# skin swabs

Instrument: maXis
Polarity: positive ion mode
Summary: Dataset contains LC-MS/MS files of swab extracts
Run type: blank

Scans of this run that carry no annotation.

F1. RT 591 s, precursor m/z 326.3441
101.0020 15
184.1733 7
198.1113 9
215.8917 7
243.9039 15
246.9674 5
261.9171 11
263.8875 9
280.8979 13
284.2903 8
286.9765 11
326.3397 100

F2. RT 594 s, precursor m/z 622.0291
167.9404 6
200.8640 6
211.9311 9
214.9894 4
228.1175 8
245.9369 4
248.9189 6
250.9846 4
251.9176 4
265.9467 4
271.9249 6
285.0394 4
287.9472 7
289.9382 8
305.1358 8
309.9514 8
314.9438 5
329.9551 6
332.9947 3
369.2856 6
393.9833 7
397.1602 4
400.9941 4
455.9897 7
462.1365 5
478.0064 6
503.2200 6
537.9778 5
538.0082 7
552.8964 4
565.6478 4
573.2017 4
599.5356 4
619.3952 6
619.4905 7
622.0283 100

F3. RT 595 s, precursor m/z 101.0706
100.0744 26
100.5067 13
101.0717 100
101.1244 5

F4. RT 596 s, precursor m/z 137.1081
109.0721 8
119.0427 10
137.1093 100

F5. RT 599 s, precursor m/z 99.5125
77.9996 31
78.9961 14
83.9968 11
87.0057 75
88.0058 100
89.0014 35
90.0125 20
91.0075 16
93.9507 14
96.0083 17
97.0086 50
98.0091 34

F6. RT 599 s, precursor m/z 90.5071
77.9988 32
78.9979 23
79.9964 24
81.9347 6
82.9944 9
83.9956 22
87.0033 26
88.0057 100
89.0009 10

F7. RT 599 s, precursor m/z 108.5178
77.9983 19
81.9366 10
82.9981 8
87.0032 69
89.0097 12
98.0138 100
98.9139 3

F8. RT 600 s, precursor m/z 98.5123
77.8748 8
77.9978 61
78.9997 35
82.9952 3
87.0040 100
88.0033 24
88.9882 16
89.0855 6
89.1265 8
95.0099 10
96.0092 56
97.0076 13

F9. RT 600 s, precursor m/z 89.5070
77.9990 24
81.9985 4
82.9974 24
86.0072 5
87.0032 100
88.0054 7
